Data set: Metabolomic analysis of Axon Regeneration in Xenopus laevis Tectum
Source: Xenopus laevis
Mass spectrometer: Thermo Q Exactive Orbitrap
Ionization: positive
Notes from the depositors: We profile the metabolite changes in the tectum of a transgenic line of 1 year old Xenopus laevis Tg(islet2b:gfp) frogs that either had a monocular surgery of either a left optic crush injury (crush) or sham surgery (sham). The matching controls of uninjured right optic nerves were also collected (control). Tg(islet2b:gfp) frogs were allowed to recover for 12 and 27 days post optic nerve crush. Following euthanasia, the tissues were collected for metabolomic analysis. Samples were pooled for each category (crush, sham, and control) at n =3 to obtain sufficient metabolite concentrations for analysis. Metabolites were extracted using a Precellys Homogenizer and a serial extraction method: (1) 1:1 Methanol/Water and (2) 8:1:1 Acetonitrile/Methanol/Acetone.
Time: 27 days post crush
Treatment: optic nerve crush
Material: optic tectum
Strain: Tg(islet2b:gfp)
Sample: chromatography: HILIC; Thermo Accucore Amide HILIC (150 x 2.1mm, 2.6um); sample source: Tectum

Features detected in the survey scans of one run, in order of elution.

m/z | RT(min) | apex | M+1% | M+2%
114.128 | 0.19 | 1.7e5 | - | -
576.409 | 0.19 | 1.7e5 | 34 | -
389.177 | 0.19 | 1.6e5 | 38 | -
620.435 | 0.19 | 1.6e5 | 30 | -
346.310 | 0.19 | 1.6e5 | 27 | -
365.156 | 0.19 | 1.5e5 | 23 | -
409.182 | 0.19 | 1.4e5 | - | -
349.182 | 0.19 | 1.3e5 | 14 | -
331.208 | 0.19 | 1.3e5 | 19 | -
321.130 | 0.19 | 1.3e5 | 31 | -
312.289 | 0.19 | 1.3e5 | - | -
509.286 | 0.19 | 1.3e5 | 27 | -
532.383 | 0.19 | 1.3e5 | 42 | -
87.092 | 0.19 | 1.2e5 | - | -
664.461 | 0.19 | 1.2e5 | 35 | -
193.133 | 0.19 | 1.2e5 | - | -
537.338 | 0.19 | 1.2e5 | 34 | -
255.156 | 0.19 | 1.1e5 | 13 | -
493.312 | 0.19 | 1.1e5 | 31 | -
182.190 | 0.19 | 1.1e5 | 15 | -
300.201 | 0.19 | 1.0e5 | 13 | -
453.209 | 0.19 | 1.0e5 | 25 | -
729.417 | 0.19 | 1.0e5 | 43 | -
488.357 | 0.19 | 9.9e4 | 24 | -
127.123 | 0.19 | 9.9e4 | - | -
773.443 | 0.19 | 9.6e4 | 42 | -
308.242 | 0.19 | 9.6e4 | 27 | -
371.091 | 0.19 | 9.6e4 | - | -
109.076 | 0.19 | 9.5e4 | - | -
205.191 | 0.19 | 9.5e4 | 4 | -
375.161 | 0.19 | 9.5e4 | 21 | -
277.104 | 0.19 | 9.2e4 | - | -
155.144 | 0.19 | 9.2e4 | - | -
182.128 | 0.19 | 9.1e4 | - | -
90.092 | 0.19 | 8.9e4 | - | -
318.291 | 0.19 | 8.7e4 | 21 | 41
301.075 | 0.19 | 8.7e4 | - | -
393.208 | 0.19 | 8.7e4 | - | -
708.488 | 0.19 | 8.7e4 | 33 | -
256.175 | 0.19 | 8.7e4 | - | -
158.154 | 0.19 | 8.7e4 | - | -
344.227 | 0.19 | 8.6e4 | - | -
99.092 | 0.19 | 8.6e4 | - | -
449.286 | 0.19 | 8.5e4 | - | -
240.180 | 0.19 | 8.4e4 | - | -
318.278 | 0.19 | 8.4e4 | 20 | -
388.253 | 0.19 | 8.4e4 | - | -
122.096 | 0.19 | 8.2e4 | - | -
387.086 | 0.19 | 8.1e4 | - | -
296.242 | 0.19 | 8.0e4 | - | -
280.299 | 0.19 | 8.0e4 | - | -
108.058 | 0.19 | 8.0e4 | - | -
251.185 | 0.19 | 7.7e4 | - | -
270.279 | 0.19 | 7.7e4 | - | -
581.364 | 0.19 | 7.6e4 | 54 | -
169.133 | 0.19 | 7.6e4 | - | -
160.133 | 0.19 | 7.6e4 | - | -
106.065 | 0.19 | 7.4e4 | - | -
233.078 | 0.19 | 7.3e4 | - | -
625.391 | 0.19 | 7.0e4 | 28 | -
250.201 | 0.19 | 7.0e4 | - | -
129.139 | 0.19 | 7.0e4 | - | -
330.315 | 0.19 | 6.9e4 | 30 | -
497.235 | 0.19 | 6.9e4 | - | -
302.284 | 0.19 | 6.9e4 | - | -
117.102 | 0.19 | 6.6e4 | - | -
71.074 | 0.19 | 6.5e4 | - | -
348.325 | 0.19 | 6.4e4 | - | -
226.951 | 0.19 | 6.4e4 | - | -
752.514 | 0.19 | 6.3e4 | 33 | -
88.076 | 0.19 | 6.3e4 | - | -
150.127 | 0.19 | 6.3e4 | - | -
106.086 | 0.19 | 6.3e4 | - | -
69.045 | 0.19 | 6.2e4 | - | -
495.089 | 0.19 | 6.1e4 | 27 | -
479.095 | 0.19 | 6.1e4 | 28 | -
374.341 | 0.19 | 6.1e4 | - | -
221.185 | 0.19 | 6.1e4 | - | -
116.143 | 0.19 | 5.9e4 | - | -
174.149 | 0.19 | 5.7e4 | - | -
90.977 | 0.19 | 5.7e4 | - | -
222.169 | 0.19 | 5.6e4 | - | -
342.336 | 0.19 | 5.6e4 | 38 | -
129.102 | 0.19 | 5.6e4 | - | -
254.284 | 0.19 | 5.5e4 | - | -
314.305 | 0.19 | 5.5e4 | - | -
278.067 | 0.19 | 5.5e4 | - | -
405.052 | 0.19 | 5.5e4 | - | -
476.305 | 0.19 | 5.5e4 | - | -
289.140 | 0.19 | 5.2e4 | - | -
183.149 | 0.19 | 5.2e4 | - | -
432.279 | 0.19 | 5.2e4 | - | -
172.169 | 0.19 | 5.1e4 | - | -
368.424 | 0.19 | 5.0e4 | - | -
294.279 | 0.19 | 5.0e4 | - | -
120.081 | 0.19 | 4.9e4 | - | -
304.299 | 0.27 | 4.4e5 | 20 | -
282.315 | 0.27 | 4.3e5 | 19 | -
263.088 | 0.27 | 4.1e5 | 18 | 5
353.144 | 0.27 | 4.1e5 | 28 | 4
125.107 | 0.27 | 3.9e5 | 7 | -
217.104 | 0.27 | 3.7e5 | 9 | -
203.175 | 0.27 | 3.6e5 | - | -
337.145 | 0.27 | 3.3e5 | 23 | -
256.299 | 0.27 | 3.1e5 | 16 | -
300.325 | 0.27 | 2.9e5 | 19 | -
360.361 | 0.27 | 2.9e5 | 25 | -
118.123 | 0.27 | 2.9e5 | 7 | -
215.125 | 0.27 | 2.2e5 | - | -
313.198 | 0.27 | 2.2e5 | 16 | -
139.123 | 0.27 | 2.0e5 | - | -
305.156 | 0.27 | 1.9e5 | 13 | -
261.130 | 0.27 | 1.9e5 | 11 | -
130.159 | 0.27 | 1.8e5 | - | -
277.113 | 0.27 | 1.7e5 | 18 | -
116.107 | 0.27 | 1.7e5 | - | -
391.192 | 0.27 | 1.6e5 | 23 | -
141.138 | 0.27 | 1.5e5 | 7 | -
296.294 | 0.27 | 1.5e5 | 21 | -
389.177 | 0.27 | 1.5e5 | 26 | -
153.138 | 0.27 | 1.5e5 | - | -
597.338 | 0.27 | 1.4e5 | 41 | -
141.102 | 0.27 | 1.4e5 | 6 | -
553.312 | 0.27 | 1.4e5 | 26 | -
331.208 | 0.27 | 1.2e5 | 15 | -
365.156 | 0.27 | 1.2e5 | - | -
641.364 | 0.27 | 1.1e5 | 36 | -
321.130 | 0.27 | 1.1e5 | 23 | -
119.118 | 0.27 | 1.1e5 | - | -
193.133 | 0.27 | 1.1e5 | 14 | -
255.156 | 0.27 | 1.1e5 | - | -
620.435 | 0.27 | 1.1e5 | - | -
312.289 | 0.27 | 1.1e5 | 21 | -
409.182 | 0.27 | 1.0e5 | 18 | -
346.309 | 0.27 | 1.0e5 | - | -
685.391 | 0.27 | 9.7e4 | 42 | -
168.113 | 0.27 | 9.7e4 | - | -
349.182 | 0.27 | 9.6e4 | 15 | -
233.078 | 0.27 | 9.5e4 | - | -
509.286 | 0.27 | 9.5e4 | 23 | -
493.312 | 0.27 | 9.4e4 | - | -
375.161 | 0.27 | 8.6e4 | 23 | -
127.123 | 0.27 | 8.4e4 | - | -
182.128 | 0.27 | 8.2e4 | - | -
277.104 | 0.27 | 8.2e4 | - | -
240.180 | 0.27 | 7.7e4 | - | -
155.144 | 0.27 | 7.6e4 | - | -
114.128 | 0.27 | 7.6e4 | - | -
344.227 | 0.27 | 7.5e4 | - | -
729.417 | 0.27 | 7.4e4 | 34 | -
371.091 | 0.27 | 7.4e4 | 34 | -
488.357 | 0.27 | 7.1e4 | - | -
537.338 | 0.27 | 7.0e4 | - | -
169.133 | 0.27 | 6.9e4 | - | -
453.208 | 0.27 | 6.8e4 | - | -
158.154 | 0.27 | 6.7e4 | - | -
393.208 | 0.27 | 6.5e4 | 24 | -
251.185 | 0.27 | 6.3e4 | - | -
318.291 | 0.27 | 6.2e4 | - | -
270.278 | 0.27 | 6.1e4 | 20 | -
122.096 | 0.27 | 6.1e4 | - | -
280.299 | 0.27 | 6.1e4 | - | -
129.102 | 0.27 | 6.0e4 | - | -
156.042 | 0.27 | 6.0e4 | - | -
388.253 | 0.27 | 5.9e4 | - | -
226.951 | 0.27 | 5.9e4 | - | -
173.078 | 0.27 | 5.7e4 | - | -
221.185 | 0.27 | 5.7e4 | - | -
160.133 | 0.27 | 5.6e4 | - | -
212.149 | 0.27 | 5.6e4 | - | -
330.315 | 0.27 | 5.5e4 | - | -
172.169 | 0.27 | 5.4e4 | - | -
449.286 | 0.27 | 5.4e4 | - | -
186.185 | 0.27 | 5.3e4 | - | -
318.278 | 0.27 | 5.3e4 | - | -
625.391 | 0.27 | 5.3e4 | 29 | -
708.487 | 0.27 | 5.2e4 | - | -
581.364 | 0.27 | 5.2e4 | 36 | -
195.122 | 0.27 | 5.0e4 | - | -
342.101 | 0.27 | 4.9e4 | 20 | -
74.097 | 0.34 | 3.5e5 | - | -
89.116 | 0.38 | 3.2e5 | - | -
85.077 | 0.38 | 2.2e5 | - | -
123.079 | 0.38 | 2.2e5 | - | -
94.066 | 0.38 | 2.0e5 | - | -
104.110 | 0.38 | 1.9e5 | - | -
108.081 | 0.38 | 1.7e5 | - | -
106.111 | 0.38 | 1.6e5 | - | -
104.104 | 0.38 | 1.0e5 | - | -
90.092 | 0.38 | 7.3e4 | - | -
106.065 | 0.38 | 6.2e4 | - | -
75.094 | 0.38 | 5.8e4 | - | -
144.982 | 0.40 | 4.6e5 | - | -
104.109 | 0.40 | 4.4e5 | - | -
79.990 | 0.40 | 4.4e5 | - | -
116.107 | 0.40 | 4.4e5 | 7 | -
104.109 | 0.40 | 4.0e5 | - | -
139.123 | 0.40 | 3.9e5 | 8 | -
313.198 | 0.40 | 3.8e5 | 15 | -
261.130 | 0.40 | 3.7e5 | 11 | -
95.061 | 0.40 | 3.6e5 | - | -
305.156 | 0.40 | 3.6e5 | 13 | -
215.125 | 0.40 | 3.5e5 | 10 | -
130.159 | 0.40 | 3.5e5 | 7 | -
118.086 | 0.40 | 3.3e5 | - | -
119.118 | 0.40 | 3.2e5 | - | -
641.365 | 0.40 | 2.9e5 | 34 | -
277.113 | 0.40 | 2.9e5 | 19 | -
597.339 | 0.40 | 2.9e5 | 31 | -
153.138 | 0.40 | 2.9e5 | - | -
296.294 | 0.40 | 2.8e5 | 18 | -
141.138 | 0.40 | 2.8e5 | - | -
141.102 | 0.40 | 2.6e5 | - | -
331.208 | 0.40 | 2.5e5 | 17 | -
391.192 | 0.40 | 2.5e5 | 23 | -
553.313 | 0.40 | 2.3e5 | 31 | -
389.177 | 0.40 | 2.2e5 | 28 | -
146.980 | 0.40 | 2.2e5 | - | -
114.128 | 0.40 | 2.2e5 | - | -
365.156 | 0.40 | 2.2e5 | 17 | -
321.130 | 0.40 | 2.1e5 | 22 | -
685.391 | 0.40 | 2.0e5 | 40 | -
576.410 | 0.40 | 2.0e5 | 30 | -
255.156 | 0.40 | 2.0e5 | - | -
193.133 | 0.40 | 1.9e5 | - | -
620.436 | 0.40 | 1.9e5 | 34 | -
196.206 | 0.40 | 1.9e5 | - | -
81.045 | 0.40 | 1.9e5 | - | -
168.113 | 0.40 | 1.8e5 | - | -
532.384 | 0.40 | 1.8e5 | 28 | -
409.183 | 0.40 | 1.8e5 | 19 | -
346.310 | 0.40 | 1.8e5 | 35 | -
127.123 | 0.40 | 1.7e5 | - | -
104.110 | 0.40 | 1.7e5 | - | -
158.154 | 0.40 | 1.6e5 | - | -
349.183 | 0.40 | 1.6e5 | - | -
233.078 | 0.40 | 1.6e5 | - | -
509.287 | 0.40 | 1.5e5 | 30 | -
182.190 | 0.40 | 1.5e5 | - | -
277.104 | 0.40 | 1.5e5 | - | -
101.108 | 0.40 | 1.5e5 | - | -
371.092 | 0.40 | 1.5e5 | 26 | -
312.289 | 0.40 | 1.5e5 | - | -
182.129 | 0.40 | 1.5e5 | - | -
493.313 | 0.40 | 1.5e5 | 37 | -
664.462 | 0.40 | 1.4e5 | 35 | -
169.133 | 0.40 | 1.4e5 | - | -
160.133 | 0.40 | 1.4e5 | - | -
226.951 | 0.40 | 1.3e5 | - | -
122.096 | 0.40 | 1.3e5 | - | -
453.209 | 0.40 | 1.3e5 | 23 | -
155.144 | 0.40 | 1.3e5 | - | -
87.092 | 0.40 | 1.3e5 | - | -
240.180 | 0.40 | 1.3e5 | - | -
296.243 | 0.40 | 1.2e5 | - | -
205.191 | 0.40 | 1.2e5 | - | -
344.227 | 0.40 | 1.2e5 | - | -
270.279 | 0.40 | 1.2e5 | - | -
280.299 | 0.40 | 1.2e5 | - | -
537.339 | 0.40 | 1.2e5 | 29 | -
150.128 | 0.40 | 1.2e5 | - | -
375.161 | 0.40 | 1.2e5 | 26 | -
729.417 | 0.40 | 1.2e5 | 49 | -
251.185 | 0.40 | 1.2e5 | - | -
300.201 | 0.40 | 1.2e5 | - | -
708.488 | 0.40 | 1.2e5 | 29 | -
109.076 | 0.40 | 1.1e5 | - | -
301.075 | 0.40 | 1.1e5 | - | -
388.253 | 0.40 | 1.1e5 | - | -
129.102 | 0.40 | 1.1e5 | - | -
256.175 | 0.40 | 1.1e5 | - | -
155.154 | 0.40 | 1.1e5 | - | -
318.278 | 0.40 | 1.0e5 | - | -
581.365 | 0.40 | 1.0e5 | 37 | -
129.139 | 0.40 | 1.0e5 | - | -
308.242 | 0.40 | 1.0e5 | - | -
318.292 | 0.40 | 9.9e4 | - | -
156.042 | 0.40 | 9.8e4 | - | -
488.357 | 0.40 | 9.8e4 | 37 | -
104.096 | 0.40 | 9.8e4 | - | -
222.170 | 0.40 | 9.6e4 | - | -
330.315 | 0.40 | 9.6e4 | - | -
387.086 | 0.40 | 9.6e4 | - | -
289.141 | 0.40 | 9.3e4 | - | -
140.068 | 0.40 | 9.2e4 | - | -
393.209 | 0.40 | 8.9e4 | - | -
314.305 | 0.40 | 8.9e4 | - | -
449.286 | 0.40 | 8.8e4 | 31 | -
497.235 | 0.40 | 8.8e4 | 19 | -
120.081 | 0.40 | 8.8e4 | - | -
212.149 | 0.40 | 8.7e4 | - | -
195.122 | 0.40 | 8.6e4 | - | -
773.443 | 0.40 | 8.6e4 | 53 | -
186.185 | 0.40 | 8.6e4 | - | -
99.092 | 0.40 | 8.5e4 | - | -
172.169 | 0.40 | 8.4e4 | - | -
173.078 | 0.40 | 8.3e4 | - | -
116.143 | 0.40 | 8.2e4 | - | -
625.391 | 0.40 | 8.2e4 | 50 | -
144.138 | 0.40 | 8.2e4 | - | -
326.377 | 0.40 | 7.6e4 | - | -
174.149 | 0.40 | 7.6e4 | - | -
495.090 | 0.40 | 7.6e4 | - | -
342.336 | 0.40 | 7.5e4 | - | -
336.274 | 0.40 | 7.4e4 | - | -
136.112 | 0.40 | 7.4e4 | - | -
188.164 | 0.40 | 7.4e4 | - | -
88.076 | 0.40 | 7.2e4 | - | -
114.104 | 0.40 | 7.2e4 | - | -
425.286 | 0.40 | 7.2e4 | - | -
117.102 | 0.40 | 7.1e4 | - | -
228.268 | 0.40 | 6.9e4 | - | -
348.325 | 0.40 | 6.9e4 | - | -
302.284 | 0.40 | 6.8e4 | - | -
250.201 | 0.40 | 6.8e4 | - | -
108.058 | 0.40 | 6.8e4 | - | -
221.186 | 0.40 | 6.8e4 | - | -
432.280 | 0.40 | 6.7e4 | - | -
254.284 | 0.40 | 6.7e4 | - | -
268.211 | 0.40 | 6.6e4 | - | -
106.086 | 0.40 | 6.6e4 | - | -
405.052 | 0.40 | 6.5e4 | - | -
465.260 | 0.40 | 6.3e4 | - | -
165.138 | 0.40 | 6.3e4 | - | -
196.144 | 0.40 | 6.2e4 | - | -
115.123 | 0.40 | 5.9e4 | - | -
444.331 | 0.40 | 5.8e4 | - | -
541.261 | 0.40 | 5.8e4 | - | -
374.341 | 0.40 | 5.8e4 | - | -
169.170 | 0.40 | 5.8e4 | - | -
350.166 | 0.40 | 5.7e4 | - | -
157.170 | 0.40 | 5.7e4 | - | -
405.260 | 0.40 | 5.7e4 | - | -
328.232 | 0.40 | 5.6e4 | - | -
476.306 | 0.40 | 5.6e4 | - | -
148.133 | 0.40 | 5.6e4 | - | -
752.514 | 0.40 | 5.6e4 | - | -
242.247 | 0.40 | 5.5e4 | - | -
479.095 | 0.40 | 5.5e4 | - | -
130.123 | 0.40 | 5.5e4 | - | -
224.175 | 0.40 | 5.5e4 | - | -
183.149 | 0.40 | 5.4e4 | - | -
669.417 | 0.40 | 5.4e4 | - | -
81.988 | 0.40 | 5.3e4 | - | -
270.315 | 0.40 | 5.3e4 | - | -
294.279 | 0.40 | 5.3e4 | - | -
403.193 | 0.40 | 5.2e4 | - | -
368.424 | 0.40 | 5.2e4 | - | -
197.165 | 0.40 | 5.1e4 | - | -
69.045 | 0.40 | 5.1e4 | - | -
178.122 | 0.40 | 5.1e4 | - | -
202.180 | 0.40 | 5.1e4 | - | -
329.172 | 0.40 | 5.1e4 | - | -
200.201 | 0.40 | 5.0e4 | - | -
437.235 | 0.40 | 5.0e4 | - | -
174.185 | 0.40 | 5.0e4 | - | -
132.102 | 0.48 | 3.5e5 | - | -
217.104 | 0.48 | 1.9e5 | - | -
81.045 | 0.59 | 4.6e5 | - | -
193.133 | 0.59 | 4.5e5 | - | -
349.182 | 0.59 | 4.4e5 | - | -
344.227 | 0.59 | 4.4e5 | - | -
375.161 | 0.59 | 4.2e5 | - | -
119.118 | 0.59 | 4.2e5 | - | -
685.391 | 0.59 | 4.1e5 | 27 | -
346.309 | 0.59 | 4.1e5 | 29 | -
664.461 | 0.59 | 4.0e5 | 27 | -
255.156 | 0.59 | 4.0e5 | - | -
312.289 | 0.59 | 4.0e5 | - | -
85.076 | 0.59 | 4.0e5 | - | -
146.980 | 0.59 | 4.0e5 | - | -
89.116 | 0.59 | 3.9e5 | - | -
121.016 | 0.59 | 3.8e5 | - | -
488.357 | 0.59 | 3.7e5 | 34 | -
205.191 | 0.59 | 3.7e5 | - | -
493.312 | 0.59 | 3.7e5 | 37 | -
409.182 | 0.59 | 3.6e5 | - | -
321.130 | 0.59 | 3.5e5 | 28 | -
537.338 | 0.59 | 3.5e5 | - | -
308.242 | 0.59 | 3.3e5 | 20 | -
296.242 | 0.59 | 3.3e5 | - | -
371.091 | 0.59 | 3.3e5 | - | -
233.078 | 0.59 | 3.3e5 | - | -
318.291 | 0.59 | 3.3e5 | - | -
114.128 | 0.59 | 3.2e5 | - | -
250.201 | 0.59 | 3.2e5 | - | -
240.180 | 0.59 | 3.1e5 | - | -
708.487 | 0.59 | 3.1e5 | 38 | -
182.190 | 0.59 | 3.1e5 | 3 | -
336.273 | 0.59 | 3.1e5 | - | -
94.065 | 0.59 | 2.9e5 | - | -
388.253 | 0.59 | 2.8e5 | - | -
182.128 | 0.59 | 2.8e5 | - | -
509.286 | 0.59 | 2.8e5 | 47 | -
155.144 | 0.59 | 2.8e5 | - | -
256.175 | 0.59 | 2.8e5 | - | -
169.133 | 0.59 | 2.8e5 | - | -
226.951 | 0.59 | 2.7e5 | - | -
101.108 | 0.59 | 2.7e5 | - | -
212.149 | 0.59 | 2.7e5 | - | -
